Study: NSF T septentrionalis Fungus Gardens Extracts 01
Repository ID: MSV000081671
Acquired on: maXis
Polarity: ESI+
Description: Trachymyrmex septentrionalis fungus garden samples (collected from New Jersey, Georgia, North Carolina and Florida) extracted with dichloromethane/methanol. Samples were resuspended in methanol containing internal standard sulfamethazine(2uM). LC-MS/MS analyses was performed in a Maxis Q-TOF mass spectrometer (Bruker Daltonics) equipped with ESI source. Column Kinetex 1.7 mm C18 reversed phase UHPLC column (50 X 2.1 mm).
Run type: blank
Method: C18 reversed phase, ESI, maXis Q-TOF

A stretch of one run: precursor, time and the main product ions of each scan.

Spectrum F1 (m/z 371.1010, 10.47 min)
ion 228.028: 165
ion 257.090: 143
ion 266.024: 107
ion 267.000: 832
ion 267.992: 102
ion 268.974: 343
ion 269.975: 250
ion 270.985: 157
ion 281.045: 101
ion 285.010: 999
ion 286.011: 116
ion 287.003: 283
ion 299.073: 216
ion 300.063: 152
ion 301.050: 92
ion 303.015: 232
ion 304.014: 147
ion 304.154: 46

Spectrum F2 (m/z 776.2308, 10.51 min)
ion 225.040: 84
ion 267.995: 92
ion 281.050: 101
ion 286.014: 109
ion 297.081: 153
ion 299.062: 258
ion 300.061: 147
ion 303.018: 136
ion 341.039: 79
ion 355.069: 615
ion 356.047: 80
ion 359.024: 359
ion 373.082: 84
ion 418.036: 70
ion 429.087: 105
ion 431.087: 70
ion 693.992: 999
ion 694.985: 74

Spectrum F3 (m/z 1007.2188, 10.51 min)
ion 223.064: 128
ion 225.041: 102
ion 225.065: 156
ion 282.048: 89
ion 283.052: 90
ion 299.062: 141
ion 301.058: 141
ion 355.067: 339
ion 356.077: 382
ion 357.069: 221
ion 358.067: 163
ion 362.021: 119
ion 373.105: 113
ion 429.089: 210
ion 430.086: 137
ion 431.102: 183
ion 1005.223: 999
ion 1007.223: 723

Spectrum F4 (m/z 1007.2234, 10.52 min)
ion 223.062: 308
ion 224.063: 213
ion 225.041: 233
ion 287.001: 173
ion 299.062: 318
ion 300.060: 175
ion 355.073: 343
ion 356.070: 319
ion 357.068: 616
ion 358.062: 316
ion 359.028: 163
ion 359.066: 189
ion 362.026: 162
ion 429.083: 195
ion 430.090: 228
ion 431.088: 203
ion 1005.226: 908
ion 1007.225: 999

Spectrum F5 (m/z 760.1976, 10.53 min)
ion 223.067: 270
ion 225.039: 147
ion 245.033: 120
ion 267.005: 115
ion 268.972: 166
ion 285.010: 210
ion 294.884: 120
ion 299.061: 266
ion 300.061: 190
ion 301.056: 162
ion 303.014: 128
ion 355.068: 999
ion 356.070: 550
ion 357.071: 213
ion 358.064: 143
ion 359.026: 265
ion 429.087: 325
ion 467.210: 121

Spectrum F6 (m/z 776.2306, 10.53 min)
ion 223.062: 82
ion 227.041: 108
ion 285.009: 140
ion 299.055: 95
ion 300.062: 98
ion 341.018: 65
ion 355.067: 380
ion 356.068: 357
ion 357.065: 106
ion 358.074: 84
ion 359.029: 295
ion 371.099: 169
ion 429.086: 135
ion 430.082: 90
ion 452.988: 72
ion 487.028: 82
ion 693.990: 999
ion 694.992: 92

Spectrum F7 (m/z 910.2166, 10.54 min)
ion 223.064: 323
ion 239.095: 414
ion 285.006: 284
ion 299.063: 576
ion 355.068: 999
ion 357.060: 224
ion 359.028: 727
ion 371.098: 409
ion 415.034: 739
ion 416.032: 369
ion 417.036: 412
ion 429.081: 344
ion 475.002: 637
ion 476.006: 563
ion 489.057: 245
ion 563.079: 455
ion 637.090: 254
ion 855.208: 225

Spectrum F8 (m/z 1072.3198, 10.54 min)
ion 223.064: 144
ion 281.051: 96
ion 297.081: 97
ion 299.064: 330
ion 300.060: 132
ion 355.069: 999
ion 356.073: 568
ion 357.070: 323
ion 359.027: 251
ion 371.100: 313
ion 372.100: 312
ion 373.089: 138
ion 415.039: 97
ion 429.091: 569
ion 430.089: 220
ion 430.124: 97
ion 445.121: 163
ion 503.107: 104

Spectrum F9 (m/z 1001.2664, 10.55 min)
ion 223.063: 409
ion 226.046: 82
ion 281.051: 118
ion 285.012: 150
ion 297.084: 146
ion 299.062: 384
ion 300.064: 140
ion 355.071: 999
ion 356.072: 350
ion 357.070: 108
ion 359.029: 318
ion 371.101: 327
ion 372.100: 83
ion 415.040: 167
ion 416.038: 81
ion 429.089: 476
ion 430.090: 124
ion 431.086: 203

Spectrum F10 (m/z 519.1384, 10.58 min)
ion 225.044: 155
ion 239.095: 76
ion 281.050: 338
ion 282.053: 58
ion 283.030: 165
ion 299.061: 999
ion 300.065: 104
ion 301.059: 162
ion 326.963: 164
ion 327.969: 45
ion 341.020: 45
ion 344.976: 336
ion 345.976: 82
ion 346.973: 48
ion 359.032: 53

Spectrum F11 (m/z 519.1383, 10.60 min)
ion 225.044: 103
ion 227.021: 62
ion 239.092: 80
ion 281.051: 337
ion 282.054: 60
ion 283.032: 108
ion 284.029: 42
ion 299.062: 999
ion 300.060: 206
ion 301.057: 110
ion 326.964: 135
ion 328.962: 59
ion 341.018: 68
ion 344.977: 375
ion 345.979: 91
ion 346.974: 40
ion 355.072: 41
ion 359.032: 132

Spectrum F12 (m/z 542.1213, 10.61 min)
ion 225.048: 40
ion 227.040: 58
ion 281.050: 51
ion 282.051: 45
ion 283.047: 111
ion 284.050: 70
ion 299.061: 142
ion 300.063: 171
ion 301.061: 368
ion 302.061: 248
ion 303.055: 95
ion 328.966: 50
ion 346.976: 78
ion 347.976: 50
ion 348.975: 45
ion 418.035: 71
ion 419.037: 56
ion 542.120: 999
